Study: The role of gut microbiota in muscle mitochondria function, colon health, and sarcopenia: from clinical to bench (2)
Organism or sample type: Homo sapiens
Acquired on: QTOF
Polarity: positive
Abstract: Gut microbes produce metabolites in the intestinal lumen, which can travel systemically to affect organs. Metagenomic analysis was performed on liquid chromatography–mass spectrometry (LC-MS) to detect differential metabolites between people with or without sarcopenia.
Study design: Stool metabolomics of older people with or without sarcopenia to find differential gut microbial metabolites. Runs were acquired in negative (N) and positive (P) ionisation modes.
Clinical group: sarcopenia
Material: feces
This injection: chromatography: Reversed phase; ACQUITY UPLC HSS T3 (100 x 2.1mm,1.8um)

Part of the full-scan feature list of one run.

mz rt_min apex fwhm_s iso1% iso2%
159.0 0.16 3.0e2 7 - -
694.1 0.20 3.2e2 5 - -
108.0 0.35 2.4e2 4 - -
159.0 0.36 2.8e2 9 - -
925.0 0.37 3.1e2 19 - -
925.0 0.61 3.1e2 4 - -
159.0 0.67 1.1e3 1 - -
960.0 0.67 3.3e2 23 - -
285.9 0.68 1.8e3 2 - -
130.1 0.68 1.5e3 1 - -
456.0 0.68 1.3e3 1 - -
421.0 0.68 1.1e3 1 - -
369.9 0.68 9.2e2 2 - -
361.0 0.69 1.7e3 2 - -
294.9 0.69 1.7e3 3 - -
618.9 0.69 1.4e3 2 - -
458.9 0.69 9.8e2 3 - -
365.0 0.69 8.6e2 4 - -
365.9 0.69 7.3e2 2 - -
283.0 0.69 3.3e2 3 - -
218.9 0.70 1.1e3 3 - -
556.9 0.70 1.0e3 2 - -
465.0 0.70 8.9e2 3 - -
237.9 0.70 8.4e2 2 - -
714.9 0.70 7.0e2 3 - -
716.9 0.70 5.3e2 2 - -
316.9 0.71 1.9e3 3 - -
414.9 0.71 9.5e2 2 - -
512.9 0.71 8.2e2 2 - -
561.0 0.71 8.0e2 3 - -
659.0 0.71 7.7e2 2 - -
225.0 0.71 6.1e2 2 - -
321.0 0.71 5.9e2 2 - -
563.0 0.71 5.0e2 2 - -
654.9 0.71 4.5e2 2 - -
574.9 0.71 1.8e3 3 28 26
670.9 0.71 1.5e3 2 - -
430.9 0.71 1.4e3 2 - -
530.8 0.71 1.2e3 2 - -
628.8 0.71 8.4e2 2 - -
672.9 0.71 8.3e2 2 - -
490.9 0.71 7.3e2 3 - -
768.8 0.71 6.9e2 2 - -
419.0 0.71 6.5e2 2 - -
588.9 0.71 6.1e2 2 - -
432.9 0.71 5.0e2 2 - -
212.8 0.72 8.2e2 3 - -
129.1 0.73 4.7e2 2 - -
112.9 0.74 1.7e3 3 - -
406.0 0.74 1.1e3 1 - -
166.0 0.74 7.8e2 2 - -
308.0 0.74 4.2e2 2 - -
114.9 0.75 9.6e2 2 - -
224.0 0.75 4.2e2 3 - -
226.1 0.76 6.2e2 3 - -
572.9 0.78 1.6e3 2 - -
490.9 0.78 8.7e2 2 - -
588.9 0.78 5.5e2 2 - -
481.0 0.78 5.2e2 2 - -
198.0 0.78 4.3e2 5 - -
282.0 0.78 2.6e2 3 - -
334.9 0.79 1.1e3 2 - -
236.9 0.79 9.1e2 2 - -
574.9 0.79 6.7e2 2 - -
670.9 0.79 5.5e2 2 - -
430.9 0.79 5.0e2 2 - -
626.8 0.80 1.2e3 2 - -
184.1 0.81 1.5e3 2 - -
280.0 0.81 1.4e3 2 - -
141.0 0.81 9.5e2 3 - -
192.0 0.81 8.2e2 3 - -
268.2 0.81 1.9e3 2 - -
200.1 0.81 9.4e2 5 - -
125.0 0.81 5.7e2 4 - -
201.2 0.81 5.6e2 2 - -
260.1 0.82 1.2e3 2 - -
144.0 0.82 1.1e3 2 - -
194.0 0.82 8.3e2 3 - -
107.1 0.82 5.9e2 2 - -
187.1 0.82 4.8e2 3 - -
363.1 0.83 1.4e3 3 - -
149.1 0.83 4.5e2 2 - -
287.2 0.83 4.1e2 2 - -
85.0 0.83 4.0e2 9 - -
94.0 0.83 3.7e2 6 - -
100.1 0.84 1.9e3 3 - -
139.0 0.84 1.8e3 3 - -
55.1 0.84 1.6e3 2 - -
128.1 0.84 1.3e3 3 - -
87.0 0.84 1.3e3 3 - -
84.1 0.84 9.9e2 2 - -
155.1 0.84 9.6e2 2 - -
202.2 0.84 8.2e2 2 - -
246.2 0.84 8.0e2 2 - -
246.1 0.84 3.9e2 2 - -
213.1 0.84 3.3e2 3 - -
210.1 0.85 1.9e3 2 - -
176.1 0.85 1.7e3 2 - -
174.1 0.85 4.9e2 2 - -
204.1 0.86 1.9e3 2 - -
